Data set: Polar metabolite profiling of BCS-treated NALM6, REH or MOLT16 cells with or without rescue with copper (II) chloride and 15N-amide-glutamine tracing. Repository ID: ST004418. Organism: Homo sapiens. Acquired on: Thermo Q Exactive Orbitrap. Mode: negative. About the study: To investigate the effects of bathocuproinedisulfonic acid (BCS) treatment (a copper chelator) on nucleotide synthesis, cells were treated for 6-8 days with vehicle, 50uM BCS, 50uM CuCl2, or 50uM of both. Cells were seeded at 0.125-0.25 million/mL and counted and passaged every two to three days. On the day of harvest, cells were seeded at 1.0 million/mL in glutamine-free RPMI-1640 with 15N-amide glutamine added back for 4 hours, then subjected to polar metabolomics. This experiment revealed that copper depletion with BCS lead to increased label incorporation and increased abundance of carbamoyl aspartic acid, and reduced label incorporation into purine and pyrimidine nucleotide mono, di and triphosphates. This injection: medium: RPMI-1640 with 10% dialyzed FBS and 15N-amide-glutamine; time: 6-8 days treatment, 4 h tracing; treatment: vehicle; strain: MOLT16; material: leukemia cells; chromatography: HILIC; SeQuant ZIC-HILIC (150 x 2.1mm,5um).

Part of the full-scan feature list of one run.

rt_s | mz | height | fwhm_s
507 | 350.054 | 5.7e5 | 17
507 | 290.070 | 3.8e5 | 10
507 | 151.053 | 2.4e5 | 7
507 | 89.044 | 2.1e5 | 10
507 | 318.084 | 1.9e5 | 13
507 | 177.042 | 1.8e5 | 6
507 | 616.087 | 1.6e5 | 9
508 | 334.059 | 1.8e6 | 10
508 | 357.058 | 1.4e6 | 13
508 | 302.052 | 7.0e5 | 89
508 | 396.971 | 7.0e5 | 15
508 | 145.032 | 5.5e5 | 4
508 | 311.063 | 5.0e5 | 11
508 | 333.063 | 4.7e5 | 11
508 | 189.042 | 4.3e5 | 16
508 | 352.056 | 4.0e5 | 16
508 | 156.032 | 3.6e5 | 7
508 | 305.033 | 3.6e5 | 8
508 | 228.010 | 3.2e5 | 7
508 | 364.070 | 3.2e5 | 12
508 | 319.031 | 3.0e5 | 6
508 | 163.053 | 2.5e5 | 7
508 | 405.069 | 2.3e5 | 10
508 | 352.042 | 2.2e5 | 6
508 | 469.031 | 1.9e5 | 4
508 | 391.070 | 1.8e5 | 7
508 | 250.058 | 1.6e5 | 9
508 | 287.022 | 1.6e5 | 3
509 | 362.054 | 1.6e6 | 9
509 | 286.058 | 5.6e5 | 12
510 | 348.058 | 2.0e6 | 14
510 | 323.043 | 1.2e6 | 9
510 | 316.036 | 1.2e6 | 10
510 | 375.999 | 7.5e5 | 9
510 | 235.047 | 7.3e5 | 13
510 | 361.058 | 5.9e5 | 8
510 | 322.047 | 4.8e5 | 6
510 | 350.042 | 4.1e5 | 13
510 | 367.015 | 4.1e5 | 4
510 | 285.050 | 3.1e5 | 6
510 | 332.032 | 2.8e5 | 4
510 | 495.082 | 2.4e5 | 4
510 | 255.063 | 2.3e5 | 11
510 | 347.063 | 2.2e5 | 10
510 | 245.079 | 2.2e5 | 11
510 | 429.099 | 1.9e5 | 3
510 | 413.021 | 1.9e5 | 4
510 | 497.024 | 1.8e5 | 6
510 | 448.076 | 1.8e5 | 7
510 | 297.007 | 1.6e5 | 9
510 | 354.058 | 1.6e5 | 12
511 | 288.042 | 1.6e6 | 10
511 | 467.087 | 1.7e5 | 13
511 | 358.040 | 1.0e6 | 12
511 | 145.034 | 9.9e5 | 13
511 | 249.026 | 9.0e5 | 13
511 | 319.048 | 8.5e5 | 9
511 | 230.068 | 8.5e5 | 19
511 | 100.041 | 8.2e5 | 23
511 | 344.044 | 7.9e5 | 7
511 | 378.049 | 5.7e5 | 16
511 | 202.037 | 5.5e5 | 50
511 | 315.017 | 4.5e5 | 9
511 | 158.995 | 4.4e5 | 12
511 | 318.052 | 3.6e5 | 6
511 | 350.976 | 3.3e5 | 4
511 | 262.065 | 3.0e5 | 4
511 | 375.038 | 2.8e5 | 13
511 | 407.064 | 2.8e5 | 17
511 | 358.062 | 2.7e5 | 13
511 | 347.044 | 2.7e5 | 13
511 | 494.080 | 2.5e5 | 9
511 | 437.106 | 2.3e5 | 4
511 | 330.047 | 2.2e5 | 15
511 | 395.009 | 2.2e5 | 7
511 | 332.044 | 2.1e5 | 6
511 | 349.023 | 2.1e5 | 4
511 | 393.068 | 1.9e5 | 3
511 | 343.047 | 1.9e5 | 7
511 | 330.062 | 1.7e5 | 4
511 | 386.073 | 1.5e5 | 6
511 | 504.083 | 1.5e5 | 6
512 | 298.026 | 6.3e5 | 9
512 | 435.060 | 3.4e5 | 10
512 | 351.038 | 1.6e6 | 10
512 | 214.997 | 1.3e6 | 16
512 | 316.068 | 1.0e6 | 14
512 | 127.005 | 8.0e5 | 19
512 | 292.068 | 7.9e5 | 15
512 | 333.028 | 5.7e5 | 11
512 | 222.992 | 4.8e5 | 10
512 | 305.016 | 4.2e5 | 11
512 | 229.036 | 4.0e5 | 4
512 | 318.064 | 3.2e5 | 12
512 | 198.023 | 3.2e5 | 7
512 | 261.073 | 3.2e5 | 10
512 | 241.048 | 2.9e5 | 8
512 | 346.059 | 2.8e5 | 10
512 | 447.060 | 2.6e5 | 4
512 | 357.030 | 2.5e5 | 4
512 | 459.060 | 2.2e5 | 10
512 | 437.075 | 2.1e5 | 4
512 | 273.043 | 1.7e5 | 9
512 | 283.988 | 1.7e5 | 4
512 | 617.072 | 1.7e5 | 4
512 | 439.074 | 1.6e5 | 13
514 | 360.039 | 2.6e5 | 10
514 | 344.031 | 1.8e6 | 9
514 | 409.044 | 1.5e6 | 13
514 | 116.009 | 1.3e6 | 15
514 | 154.016 | 1.2e6 | 96
514 | 229.977 | 9.3e5 | 12
514 | 202.974 | 9.2e5 | 15
514 | 313.018 | 8.0e5 | 10
514 | 389.053 | 7.9e5 | 10
514 | 301.038 | 7.8e5 | 7
514 | 200.021 | 7.7e5 | 20
514 | 378.037 | 6.8e5 | 11
514 | 364.057 | 5.6e5 | 7
514 | 189.005 | 5.3e5 | 4
514 | 361.023 | 5.1e5 | 12
514 | 373.079 | 4.3e5 | 4
514 | 128.001 | 3.6e5 | 20
514 | 374.054 | 3.4e5 | 6
514 | 244.047 | 3.1e5 | 11
514 | 259.027 | 1.8e5 | 6
514 | 493.066 | 1.8e5 | 4
514 | 424.006 | 1.7e5 | 3
515 | 304.068 | 5.7e5 | 3
515 | 117.010 | 4.4e5 | 9
515 | 297.023 | 4.1e5 | 6
515 | 404.046 | 3.6e5 | 10
515 | 423.006 | 3.3e5 | 9
515 | 397.043 | 3.0e5 | 4
515 | 540.085 | 2.9e5 | 4
515 | 321.066 | 2.8e5 | 42
515 | 445.044 | 2.8e5 | 9
515 | 382.053 | 2.6e5 | 4
515 | 422.005 | 2.3e5 | 11
515 | 466.085 | 2.3e5 | 15
515 | 360.027 | 2.3e5 | 6
515 | 331.029 | 2.1e5 | 15
515 | 339.057 | 2.0e5 | 6
515 | 281.029 | 1.9e5 | 7
515 | 481.020 | 1.9e5 | 4
515 | 321.027 | 1.8e5 | 4
515 | 249.992 | 1.7e5 | 6
515 | 491.049 | 1.6e5 | 7
517 | 98.967 | 2.1e6 | 20
517 | 247.047 | 9.4e5 | 16
517 | 406.044 | 7.2e5 | 9
517 | 86.001 | 5.2e5 | 15
517 | 408.047 | 5.0e5 | 11
517 | 244.024 | 4.1e5 | 7
517 | 405.029 | 3.8e5 | 8
517 | 196.987 | 3.6e5 | 7
517 | 247.995 | 3.0e5 | 20
517 | 512.091 | 2.5e5 | 9
517 | 298.999 | 2.5e5 | 4
517 | 398.058 | 2.4e5 | 9
517 | 358.016 | 2.2e5 | 4
517 | 438.090 | 2.2e5 | 4
517 | 347.033 | 1.9e5 | 12
517 | 381.033 | 1.9e5 | 10
517 | 419.065 | 1.9e5 | 4
517 | 523.076 | 1.7e5 | 7
517 | 294.994 | 1.6e5 | 4
517 | 463.055 | 1.6e5 | 12
517 | 365.010 | 1.6e5 | 3
517 | 359.025 | 1.4e5 | 12
518 | 586.993 | 1.8e6 | 3
518 | 307.989 | 1.5e6 | 3
518 | 226.013 | 1.1e6 | 21
518 | 308.981 | 9.8e5 | 3
518 | 229.987 | 8.0e5 | 5
518 | 276.988 | 7.9e5 | 3
518 | 134.047 | 5.8e5 | 12
518 | 408.060 | 4.5e5 | 15
518 | 213.983 | 4.4e5 | 139
518 | 350.976 | 4.3e5 | 4
518 | 540.987 | 3.9e5 | 4
518 | 88.012 | 3.5e5 | 10
518 | 405.048 | 3.0e5 | 9
518 | 73.030 | 2.8e5 | 6
518 | 352.042 | 2.6e5 | 3
518 | 394.759 | 2.3e5 | 3
518 | 246.058 | 2.1e5 | 4
518 | 395.084 | 2.0e5 | 13
518 | 403.033 | 1.9e5 | 13
518 | 395.178 | 1.6e5 | 3
518 | 416.948 | 1.6e5 | 7
518 | 395.063 | 1.5e5 | 9
518 | 328.992 | 1.4e5 | 10
520 | 208.987 | 1.2e6 | 32
520 | 401.066 | 6.5e5 | 7
520 | 193.025 | 5.9e5 | 17
520 | 210.984 | 4.7e5 | 17
520 | 94.925 | 2.9e5 | 7
520 | 228.010 | 2.6e5 | 11
520 | 275.089 | 1.7e5 | 7
520 | 347.074 | 1.6e5 | 6
521 | 381.049 | 2.1e6 | 3
521 | 306.052 | 1.9e6 | 3
521 | 380.065 | 1.5e6 | 3
521 | 291.053 | 1.3e6 | 4
521 | 290.100 | 1.2e6 | 3
521 | 362.085 | 8.7e5 | 6
521 | 189.022 | 7.9e5 | 20
521 | 278.057 | 7.0e5 | 3
521 | 364.991 | 6.6e5 | 3
521 | 380.053 | 5.1e5 | 3
521 | 379.069 | 4.9e5 | 3
521 | 258.062 | 4.3e5 | 3
521 | 264.073 | 3.2e5 | 9
521 | 280.057 | 3.1e5 | 4
521 | 367.052 | 2.8e5 | 3
521 | 263.059 | 2.7e5 | 4
521 | 160.993 | 2.4e5 | 4
521 | 352.070 | 2.1e5 | 3
521 | 277.038 | 1.6e5 | 4
521 | 246.026 | 1.5e5 | 4
521 | 433.080 | 1.5e5 | 4
523 | 228.994 | 1.5e6 | 12
523 | 305.052 | 9.6e5 | 15
523 | 423.091 | 6.2e5 | 9
523 | 371.047 | 4.4e5 | 19
523 | 393.080 | 4.3e5 | 10
523 | 228.001 | 3.0e5 | 15
523 | 345.075 | 3.0e5 | 5
523 | 155.994 | 3.0e5 | 25
523 | 515.090 | 2.4e5 | 9
523 | 400.069 | 2.2e5 | 9
523 | 373.070 | 2.2e5 | 7
523 | 324.066 | 1.9e5 | 15
523 | 546.960 | 1.7e5 | 10
523 | 199.171 | 1.6e5 | 12
524 | 144.970 | 1.4e6 | 7
524 | 141.032 | 1.4e6 | 12
524 | 231.052 | 9.9e5 | 12
524 | 123.063 | 5.0e5 | 12
524 | 307.031 | 4.9e5 | 13
524 | 325.042 | 3.6e5 | 13
524 | 145.033 | 3.2e5 | 6
524 | 220.047 | 3.0e5 | 18
524 | 506.982 | 2.2e5 | 13
524 | 122.026 | 2.1e5 | 25
524 | 114.021 | 2.0e5 | 28
524 | 219.052 | 1.9e5 | 6
524 | 81.046 | 1.9e5 | 9
524 | 136.006 | 1.8e5 | 19
524 | 484.020 | 1.5e5 | 13
526 | 364.058 | 1.9e6 | 22
526 | 292.074 | 1.5e6 | 13
526 | 336.063 | 1.1e6 | 14
526 | 234.063 | 8.2e5 | 13
526 | 318.053 | 3.1e5 | 16
526 | 374.090 | 2.7e5 | 7
526 | 165.030 | 2.4e5 | 9
526 | 167.006 | 2.2e5 | 25
526 | 165.021 | 2.1e5 | 7
526 | 440.153 | 1.9e5 | 10
526 | 243.084 | 1.9e5 | 13
526 | 123.022 | 1.9e5 | 13
526 | 137.026 | 1.9e5 | 22
526 | 418.113 | 1.8e5 | 10
526 | 432.062 | 1.6e5 | 7
527 | 375.086 | 8.1e5 | 9
527 | 402.118 | 7.1e5 | 14
527 | 353.054 | 1.4e6 | 20
527 | 308.068 | 1.3e6 | 13
527 | 319.048 | 1.3e6 | 16
527 | 202.056 | 6.6e5 | 13
527 | 179.021 | 5.1e5 | 17
527 | 121.031 | 4.3e5 | 28
527 | 352.058 | 3.7e5 | 16
527 | 397.080 | 2.2e5 | 8
527 | 529.144 | 1.9e5 | 15
527 | 562.954 | 1.5e5 | 15
527 | 131.037 | 1.4e5 | 10
528 | 447.140 | 2.4e5 | 15
528 | 242.081 | 2.0e6 | 15
528 | 256.096 | 1.9e6 | 14
528 | 212.076 | 1.0e6 | 34
528 | 125.026 | 9.7e5 | 20
528 | 439.149 | 8.8e5 | 12
528 | 151.005 | 6.6e5 | 6
528 | 215.057 | 5.6e5 | 18
528 | 448.123 | 4.6e5 | 16
528 | 195.052 | 3.6e5 | 13
528 | 391.089 | 3.5e5 | 15
528 | 157.125 | 3.3e5 | 29
528 | 152.997 | 2.9e5 | 23
528 | 294.083 | 2.9e5 | 12
528 | 364.070 | 2.7e5 | 21
528 | 219.071 | 2.4e5 | 7
528 | 78.959 | 2.1e5 | 12
528 | 110.993 | 2.0e5 | 25
528 | 451.091 | 1.9e5 | 15
528 | 466.134 | 1.8e5 | 11
528 | 420.129 | 1.8e5 | 12
528 | 369.085 | 1.4e5 | 9
530 | 99.009 | 1.9e6 | 7
530 | 197.023 | 1.6e6 | 13
530 | 422.144 | 1.5e6 | 10
530 | 75.009 | 1.0e6 | 28
530 | 233.068 | 6.0e5 | 19
530 | 187.024 | 5.4e5 | 13
530 | 155.037 | 5.0e5 | 16
530 | 143.037 | 4.2e5 | 23
530 | 469.101 | 3.2e5 | 13
530 | 139.053 | 3.0e5 | 28
530 | 373.045 | 3.0e5 | 9
530 | 333.045 | 2.6e5 | 18
530 | 155.001 | 2.5e5 | 6
530 | 295.067 | 2.5e5 | 13
530 | 186.042 | 2.5e5 | 19
530 | 143.109 | 2.1e5 | 23
530 | 159.068 | 2.0e5 | 9
530 | 345.068 | 2.0e5 | 10
530 | 181.028 | 1.7e5 | 9
530 | 367.100 | 1.7e5 | 7
530 | 280.974 | 1.6e5 | 7
531 | 71.014 | 1.1e6 | 6
531 | 357.068 | 7.0e5 | 12
531 | 353.071 | 6.1e5 | 10
531 | 226.050 | 4.6e5 | 11
531 | 331.089 | 4.1e5 | 7
531 | 284.042 | 4.1e5 | 13
531 | 154.064 | 3.3e5 | 20
531 | 237.062 | 3.2e5 | 19
531 | 129.032 | 3.0e5 | 22
531 | 664.119 | 2.7e5 | 11
531 | 223.000 | 2.6e5 | 11
531 | 327.057 | 2.2e5 | 4
531 | 173.047 | 1.9e5 | 12
531 | 568.166 | 1.6e5 | 8
533 | 262.057 | 9.8e5 | 32
533 | 141.021 | 3.5e5 | 19
533 | 92.048 | 2.4e5 | 10
533 | 106.997 | 1.8e5 | 25
533 | 379.089 | 1.7e5 | 19
533 | 293.070 | 1.6e5 | 19
533 | 376.058 | 1.6e5 | 10
533 | 403.100 | 1.5e5 | 44
534 | 287.042 | 4.0e5 | 19
534 | 159.031 | 2.8e5 | 18
534 | 233.156 | 1.9e5 | 10
534 | 367.069 | 1.8e5 | 10
535 | 383.065 | 1.4e6 | 19
535 | 269.015 | 3.5e5 | 16
536 | 439.091 | 1.3e6 | 12
536 | 163.075 | 5.5e5 | 20
536 | 280.029 | 5.3e5 | 19
536 | 377.054 | 5.2e5 | 12
536 | 382.081 | 4.6e5 | 16
536 | 98.025 | 2.9e5 | 28
536 | 338.064 | 2.8e5 | 9
536 | 167.000 | 2.5e5 | 15
536 | 246.063 | 1.8e5 | 22
536 | 229.036 | 1.8e5 | 16
536 | 465.105 | 1.5e5 | 16
537 | 438.095 | 3.6e5 | 12
537 | 151.005 | 2.2e6 | 15
537 | 291.073 | 1.7e6 | 26
537 | 319.079 | 5.2e5 | 27
537 | 193.036 | 3.3e5 | 13
537 | 252.034 | 3.0e5 | 18
537 | 377.073 | 2.5e5 | 16
537 | 201.983 | 2.3e5 | 23
537 | 171.043 | 1.7e5 | 10
537 | 210.984 | 1.6e5 | 10
537 | 145.026 | 1.5e5 | 9
537 | 263.022 | 1.4e5 | 15
539 | 168.014 | 1.7e6 | 15
539 | 428.095 | 5.8e5 | 22
539 | 378.068 | 4.9e5 | 13
539 | 381.085 | 2.6e5 | 15
539 | 384.068 | 2.5e5 | 12
539 | 402.014 | 2.2e5 | 9
539 | 483.081 | 1.7e5 | 10
539 | 100.986 | 1.5e5 | 9
540 | 255.993 | 3.6e5 | 12
540 | 145.010 | 6.3e5 | 4
540 | 133.042 | 5.6e5 | 15
540 | 168.055 | 4.7e5 | 12
540 | 419.065 | 4.1e5 | 10
540 | 271.058 | 4.1e5 | 16
540 | 168.045 | 3.5e5 | 9
540 | 135.058 | 3.1e5 | 31
540 | 123.011 | 2.7e5 | 18
540 | 199.074 | 2.3e5 | 12
540 | 280.068 | 2.2e5 | 24
540 | 212.003 | 1.9e5 | 7
540 | 245.079 | 1.6e5 | 13
540 | 281.471 | 1.5e5 | 10
540 | 170.047 | 1.5e5 | 7
541 | 346.057 | 5.7e5 | 10
541 | 377.085 | 2.9e5 | 17
541 | 437.075 | 1.8e5 | 9
542 | 435.079 | 1.9e6 | 19
